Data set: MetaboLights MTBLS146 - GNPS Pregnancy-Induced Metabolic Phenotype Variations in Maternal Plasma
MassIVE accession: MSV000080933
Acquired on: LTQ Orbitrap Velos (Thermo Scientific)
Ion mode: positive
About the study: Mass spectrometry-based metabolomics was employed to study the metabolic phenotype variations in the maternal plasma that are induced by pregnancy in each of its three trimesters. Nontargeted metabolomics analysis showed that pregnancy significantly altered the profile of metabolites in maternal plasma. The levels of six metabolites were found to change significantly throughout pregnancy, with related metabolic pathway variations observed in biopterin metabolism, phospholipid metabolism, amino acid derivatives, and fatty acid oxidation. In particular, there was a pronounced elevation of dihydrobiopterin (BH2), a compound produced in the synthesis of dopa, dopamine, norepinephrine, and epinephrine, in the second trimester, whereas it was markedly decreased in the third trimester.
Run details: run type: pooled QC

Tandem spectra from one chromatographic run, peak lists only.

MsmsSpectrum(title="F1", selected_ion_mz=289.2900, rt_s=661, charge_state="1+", peak_list=[(89.1178,4),(106.1098,100),(107.1263,11),(245.3080,3),(271.3170,53)])

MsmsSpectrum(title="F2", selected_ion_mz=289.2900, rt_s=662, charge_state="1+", peak_list=[(88.0934,21),(102.1117,11),(106.0992,50),(107.1017,6),(270.3368,100),(271.3250,31)])

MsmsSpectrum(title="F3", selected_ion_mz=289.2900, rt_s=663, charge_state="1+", peak_list=[(88.1298,21),(89.1448,2),(102.1525,12),(106.1454,52),(107.1366,6),(244.3827,7),(245.3393,2),(270.3888,100),(271.3659,29)])

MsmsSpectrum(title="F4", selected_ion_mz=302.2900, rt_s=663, peak_list=[(90.0557,4),(103.1042,6),(104.1254,21),(115.0776,3),(129.1253,2),(131.1426,13),(132.1176,61),(141.1231,3),(150.1140,5),(155.1317,4),(158.1635,7),(159.1315,3),(165.2013,3),(173.1602,12),(176.1466,7),(183.1676,20),(201.1582,91),(202.1743,35),(207.1745,6),(219.1621,3),(220.2338,4),(225.1743,3),(228.2686,8),(246.2839,14),(258.2399,3),(285.2748,100)])

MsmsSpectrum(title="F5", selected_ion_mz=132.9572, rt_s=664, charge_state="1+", peak_list=[(87.0732,8),(88.0033,6),(88.9431,87),(90.0462,3),(101.0014,59),(105.0722,100)])

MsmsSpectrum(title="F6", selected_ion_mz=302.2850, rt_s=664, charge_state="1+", peak_list=[(103.0988,8),(104.0984,27),(115.0757,2),(127.1132,2),(129.1067,3),(131.1064,20),(132.1051,77),(141.1419,4),(150.1237,6),(155.1422,5),(158.1842,11),(159.1070,3),(165.1858,3),(173.1463,11),(176.1495,8),(183.1441,22),(189.1758,2),(201.1492,100),(202.1492,42),(207.1890,4),(219.2019,3),(220.2559,4),(225.2772,4),(228.1999,7),(246.3069,17),(258.2607,3),(285.3057,84)])

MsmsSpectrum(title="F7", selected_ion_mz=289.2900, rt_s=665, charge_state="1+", peak_list=[(88.1107,35),(89.0980,4),(106.1279,100),(107.1130,11)])

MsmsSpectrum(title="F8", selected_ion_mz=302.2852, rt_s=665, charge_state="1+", peak_list=[(90.1061,4),(103.1222,12),(104.1246,30),(115.1026,3),(131.0998,18),(132.0926,85),(150.1401,6),(155.1595,5),(158.1685,11),(165.1795,3),(173.1455,14),(176.2094,9),(183.1416,20),(189.1830,3),(201.1609,100),(202.1695,43),(207.1856,4),(219.1676,2),(225.1731,3),(228.2408,9),(246.2873,16),(258.2758,3),(285.2681,78)])

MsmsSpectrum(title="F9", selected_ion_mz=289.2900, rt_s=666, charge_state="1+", peak_list=[(102.1350,11),(106.1355,54),(107.1041,4),(270.3400,100),(271.3191,19)])

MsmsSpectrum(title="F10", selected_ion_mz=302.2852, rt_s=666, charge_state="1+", peak_list=[(90.0773,4),(103.0974,13),(104.1054,28),(115.0929,5),(116.1232,3),(131.1269,22),(132.0927,86),(141.1025,5),(150.1087,6),(155.1259,4),(157.0971,2),(158.1591,11),(159.1694,3),(173.1301,15),(176.1325,8),(183.1425,21),(201.1438,100),(202.1381,46),(207.1588,4),(219.2039,5),(220.1896,4),(228.2199,8),(246.2935,18),(258.2358,5),(285.2639,79)])

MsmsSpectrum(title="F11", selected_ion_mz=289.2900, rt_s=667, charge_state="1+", peak_list=[(91.0975,32),(125.0594,15),(157.1930,13),(158.1324,28),(160.0285,27),(161.2031,15),(162.1883,18),(177.1980,25),(183.1607,14),(205.0717,20),(213.1170,18),(215.1877,28),(229.1643,13),(231.2323,54),(232.2393,14),(239.1450,20),(246.1924,15),(257.0706,47),(272.1154,100),(274.2925,14)])

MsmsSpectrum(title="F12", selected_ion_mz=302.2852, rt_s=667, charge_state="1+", peak_list=[(103.1078,11),(104.0752,29),(115.1077,3),(116.1026,2),(122.1253,2),(129.1525,2),(131.1143,20),(132.1008,80),(150.1140,6),(155.1510,6),(157.1140,2),(158.1558,12),(159.1424,3),(173.1317,14),(176.1552,9),(183.1552,21),(201.1584,100),(202.1561,44),(207.1493,3),(219.1245,3),(220.2135,4),(228.2339,8),(246.2828,16),(258.2287,4),(284.3160,15),(285.2545,69)])

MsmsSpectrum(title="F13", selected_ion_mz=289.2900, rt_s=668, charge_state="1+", peak_list=[(107.1444,100),(118.1202,2),(119.1277,3),(256.1798,3),(257.0161,2),(259.2842,2),(272.2847,6)])

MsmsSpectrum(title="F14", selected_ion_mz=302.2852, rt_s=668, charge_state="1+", peak_list=[(99.0843,3),(103.0945,12),(104.0747,27),(129.0867,2),(131.1167,19),(132.1091,76),(141.0969,4),(150.1278,6),(155.1541,4),(158.1741,12),(159.1167,4),(170.1190,2),(173.1794,12),(176.1339,10),(183.1555,22),(201.1412,100),(202.1787,42),(207.1472,4),(219.1130,4),(220.2057,5),(228.2759,8),(246.2782,16),(258.2645,4),(285.2860,63)])

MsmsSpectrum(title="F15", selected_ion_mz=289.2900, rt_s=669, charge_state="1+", peak_list=[(88.0966,22),(102.1284,10),(106.0974,54),(107.1049,5),(270.3336,100),(271.3346,24)])

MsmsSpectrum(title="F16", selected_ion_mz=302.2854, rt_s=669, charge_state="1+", peak_list=[(89.1191,2),(103.1003,10),(104.0942,28),(115.0774,3),(129.1596,3),(131.1131,21),(132.0959,87),(141.0826,4),(150.1046,9),(155.1673,7),(158.1230,12),(159.1789,3),(173.1009,14),(176.1199,8),(183.1021,23),(184.1436,2),(201.1408,100),(202.1354,44),(207.2603,3),(219.1671,3),(220.1465,4),(228.2265,8),(246.2557,19),(258.1666,3),(285.2309,57)])

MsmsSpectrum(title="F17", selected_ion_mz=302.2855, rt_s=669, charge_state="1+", peak_list=[(90.0650,4),(103.1156,10),(104.0979,30),(116.1371,3),(127.1275,2),(129.1440,3),(131.1155,22),(132.1222,87),(141.1279,3),(150.1160,7),(155.1151,5),(157.1221,3),(158.1571,12),(159.1217,3),(173.1589,14),(176.1739,9),(183.1640,23),(184.1716,2),(201.1786,100),(202.1783,43),(207.1562,3),(219.1992,4),(220.1990,5),(228.2529,9),(246.2718,17),(258.3136,4),(284.3154,12),(285.2798,55)])

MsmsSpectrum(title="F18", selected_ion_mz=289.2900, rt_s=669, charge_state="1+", peak_list=[(102.1332,21),(106.1205,100),(107.1187,7),(271.3272,37)])

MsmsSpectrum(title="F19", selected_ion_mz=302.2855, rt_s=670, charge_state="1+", peak_list=[(90.0789,4),(103.1234,11),(104.0823,33),(111.1529,2),(115.1519,3),(116.1156,3),(122.1642,2),(127.1221,2),(129.0914,2),(131.1147,21),(132.1044,85),(141.1020,4),(150.1306,8),(155.1247,5),(157.1803,3),(158.1276,12),(159.1582,3),(176.1545,9),(183.1222,23),(201.1425,100),(202.1401,47),(207.1450,3),(219.1639,5),(220.1807,4),(225.1707,3),(228.2091,10),(246.2657,16),(258.2691,2),(284.3393,11),(285.2255,48)])

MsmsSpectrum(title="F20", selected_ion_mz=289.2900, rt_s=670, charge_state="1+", peak_list=[(90.1265,4),(107.1333,100),(119.0761,4),(231.2438,4),(243.2471,3),(245.3098,32),(257.1751,7),(259.1277,3),(271.9795,36),(281.3173,2)])

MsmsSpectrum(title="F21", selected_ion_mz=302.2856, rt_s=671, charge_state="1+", peak_list=[(90.1089,4),(103.0773,11),(104.1017,30),(115.0714,4),(116.1455,2),(127.1023,2),(129.1547,2),(131.1555,22),(132.1092,84),(150.1257,7),(155.1254,5),(157.1594,2),(158.1468,10),(159.1990,3),(173.1269,13),(176.1164,8),(183.1277,21),(184.1836,2),(201.1570,100),(202.1366,41),(207.1721,3),(219.1358,3),(220.1618,3),(228.2031,10),(240.2684,3),(246.2612,17),(258.2270,3),(284.3247,8),(285.2539,42)])

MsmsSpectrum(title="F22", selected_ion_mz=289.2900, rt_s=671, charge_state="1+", peak_list=[(88.0947,44),(89.0856,3),(102.1409,23),(106.1105,100),(107.0967,7),(244.3087,16),(245.2965,3),(271.3236,49)])

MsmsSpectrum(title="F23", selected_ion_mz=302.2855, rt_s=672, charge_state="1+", peak_list=[(103.0948,12),(104.1041,28),(115.1484,4),(116.1186,3),(129.1095,2),(131.1369,20),(132.0964,84),(150.1046,7),(155.1384,6),(157.1015,2),(158.1594,14),(159.1516,3),(173.1421,13),(176.1790,7),(183.1645,20),(184.1469,2),(201.1851,100),(202.1526,39),(207.1828,2),(219.1700,3),(220.1873,4),(228.2498,10),(240.3004,3),(246.2659,18),(258.2738,3),(285.2804,34)])

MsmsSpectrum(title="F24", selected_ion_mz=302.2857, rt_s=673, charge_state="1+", peak_list=[(90.1182,3),(103.1279,11),(104.1281,30),(115.1504,3),(127.1347,2),(131.1266,21),(132.1267,84),(141.1624,4),(150.1575,6),(155.1758,5),(157.1783,2),(158.1755,12),(159.1562,3),(173.1506,14),(176.2168,9),(183.1599,24),(184.1750,2),(201.1764,100),(202.1774,44),(207.2208,2),(219.1324,4),(220.2691,5),(228.2803,8),(258.2881,4),(285.2679,32)])

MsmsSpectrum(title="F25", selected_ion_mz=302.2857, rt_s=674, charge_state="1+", peak_list=[(90.0843,4),(103.1147,11),(104.1065,29),(115.0962,4),(116.1097,3),(122.1214,2),(129.1481,2),(131.1270,20),(132.1069,85),(141.1600,4),(150.1252,7),(158.1673,12),(159.1233,3),(170.1572,3),(173.1295,13),(176.1388,10),(183.1465,22),(184.1946,2),(201.1634,100),(202.1630,43),(219.1523,3),(220.1818,4),(228.2679,7),(246.2578,16),(258.2893,3),(284.3479,6),(285.2624,31)])

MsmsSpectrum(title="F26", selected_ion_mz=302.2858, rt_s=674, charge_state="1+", peak_list=[(90.0767,4),(99.0967,3),(103.1074,12),(104.0856,33),(115.1115,4),(116.1084,2),(129.1638,2),(131.1262,22),(132.0978,89),(141.1195,4),(150.1081,7),(155.1290,6),(158.1078,14),(159.0686,3),(173.1446,14),(176.1272,9),(183.1559,24),(201.1488,100),(202.1521,46),(219.1406,3),(220.2515,5),(228.2443,8),(246.2934,18),(258.2856,3),(284.3276,8),(285.2292,29)])

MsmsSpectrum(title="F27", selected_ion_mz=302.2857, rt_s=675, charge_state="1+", peak_list=[(90.0667,4),(103.1019,11),(104.0986,31),(116.0996,3),(127.1615,2),(131.1179,22),(132.1039,89),(141.1219,5),(150.0925,8),(155.1007,5),(158.1324,14),(159.1225,3),(173.1353,13),(176.1337,10),(183.1522,24),(201.1291,100),(202.1082,41),(219.1252,3),(220.1700,4),(228.2137,8),(246.2609,16),(284.2934,5),(285.2690,21)])

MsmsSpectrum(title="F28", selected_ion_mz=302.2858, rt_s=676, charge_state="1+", peak_list=[(103.1354,12),(104.1308,32),(115.1005,3),(116.1303,2),(131.1548,22),(132.1316,88),(141.1329,4),(150.1280,7),(155.1672,4),(157.1383,2),(158.1607,14),(159.2039,3),(173.1582,13),(176.1796,11),(183.2059,21),(201.1803,100),(202.1765,42),(219.1606,4),(220.2206,3),(228.2610,8),(258.3263,3),(285.2871,19)])

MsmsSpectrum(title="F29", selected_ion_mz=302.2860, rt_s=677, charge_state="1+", peak_list=[(90.0716,5),(99.0966,2),(103.1003,16),(104.0771,36),(115.0844,3),(116.1355,3),(122.1090,3),(129.1586,3),(131.1219,25),(132.1076,98),(141.1182,4),(150.1040,8),(155.0954,6),(157.1301,2),(158.1122,15),(159.1423,4),(170.1871,4),(173.1335,15),(176.1424,12),(183.1379,24),(201.1601,100),(202.1823,45),(219.1348,3),(220.2088,5),(228.2076,11),(246.2658,16),(258.1440,3),(284.3437,9),(285.2441,17)])

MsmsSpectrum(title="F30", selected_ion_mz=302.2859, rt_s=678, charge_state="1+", peak_list=[(99.0958,2),(103.1255,16),(104.0868,33),(115.1553,3),(122.0977,2),(129.1482,2),(131.0995,28),(132.0947,100),(150.0830,7),(155.1682,4),(158.1505,15),(159.1954,4),(170.1615,3),(173.1387,13),(176.1106,12),(183.1286,21),(201.1326,92),(202.1452,42),(219.1625,4),(220.1673,4),(228.2461,10),(240.2385,2),(246.2670,16),(258.2393,3),(284.3410,8),(285.2272,9)])

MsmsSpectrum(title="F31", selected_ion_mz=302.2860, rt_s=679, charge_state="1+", peak_list=[(75.1084,2),(90.0961,4),(99.0494,2),(103.0797,15),(104.0789,36),(115.0980,3),(129.1216,2),(131.0895,29),(132.1061,100),(150.0993,10),(155.0658,5),(157.1234,2),(158.1269,19),(159.1138,3),(173.0974,11),(176.1349,12),(183.1589,19),(201.1278,85),(202.1273,40),(219.1387,3),(220.1718,4),(228.2606,9),(240.2706,3),(246.2632,16),(258.2209,3),(285.2016,8)])

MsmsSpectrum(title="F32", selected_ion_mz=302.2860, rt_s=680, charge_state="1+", peak_list=[(103.1196,13),(104.1216,35),(131.1333,25),(132.1286,100),(150.1109,8),(155.1714,4),(158.1694,17),(170.2013,3),(173.1631,10),(176.1813,12),(183.1497,15),(201.1794,77),(202.1836,34),(214.2055,3),(219.1405,3),(228.2721,7),(246.3048,13),(258.3178,4),(285.2812,5)])

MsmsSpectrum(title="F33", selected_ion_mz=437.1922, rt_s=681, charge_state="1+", peak_list=[(243.1913,3),(259.1780,2),(303.2533,100),(304.2668,3),(377.3868,3),(391.3122,2),(405.2356,4),(407.3159,11),(418.7417,2),(419.4120,6)])

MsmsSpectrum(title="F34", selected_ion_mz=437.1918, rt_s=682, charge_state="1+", peak_list=[(243.1686,4),(259.2250,3),(303.2212,100),(304.1764,5),(377.3130,3),(391.3885,3),(405.1309,4),(407.2446,8),(409.2159,2),(419.2248,12)])

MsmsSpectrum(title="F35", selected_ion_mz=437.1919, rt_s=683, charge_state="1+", peak_list=[(243.1021,4),(259.2473,2),(303.2323,100),(304.2184,7),(377.3384,3),(391.3149,3),(405.0963,5),(407.2258,8),(409.2159,3),(418.4654,2),(419.3146,11)])

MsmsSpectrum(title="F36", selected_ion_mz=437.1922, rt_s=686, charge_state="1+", peak_list=[(243.2254,2),(259.1740,4),(303.2058,100),(304.2609,4),(377.1739,6),(391.2263,3),(392.4006,2),(405.1762,9),(407.2350,9),(409.2269,3),(418.4702,4),(419.3654,12)])

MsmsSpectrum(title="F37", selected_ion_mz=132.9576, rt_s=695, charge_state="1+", peak_list=[(87.1044,8),(88.0514,6),(88.9963,84),(90.0201,4),(101.0302,100),(105.1011,21),(119.0691,4)])

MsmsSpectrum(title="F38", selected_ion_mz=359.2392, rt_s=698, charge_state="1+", peak_list=[(165.1432,4),(167.1835,4),(185.0936,22),(190.2017,3),(197.2121,3),(209.1738,5),(215.2582,3),(225.2084,4),(241.1929,3),(243.2534,3),(245.2209,4),(259.2241,4),(271.2874,4),(276.2260,3),(285.0657,7),(287.1213,3),(295.3667,3),(297.2400,5),(299.0439,100),(302.3505,3),(303.3387,6),(309.2917,5),(312.2849,3),(313.1702,19),(314.2713,4),(315.2462,21),(316.2027,6),(317.1772,5),(323.3338,5),(326.2468,4),(327.2734,44),(329.1554,4),(331.3094,8),(341.2906,66),(342.2856,4),(344.8612,3)])

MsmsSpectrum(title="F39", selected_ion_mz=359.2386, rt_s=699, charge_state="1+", peak_list=[(185.1755,33),(205.2185,3),(217.0010,5),(221.1456,4),(269.2919,4),(285.0772,6),(287.1695,4),(299.1966,100),(301.3715,3),(302.1041,4),(303.2242,13),(313.2468,13),(314.3654,6),(315.2724,13),(316.2806,4),(317.2123,3),(327.3109,35),(329.3317,8),(331.2728,4),(341.3261,51),(343.1523,9)])

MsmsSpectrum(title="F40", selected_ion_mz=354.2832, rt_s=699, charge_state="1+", peak_list=[(103.1028,100),(175.0868,79),(337.2823,19)])
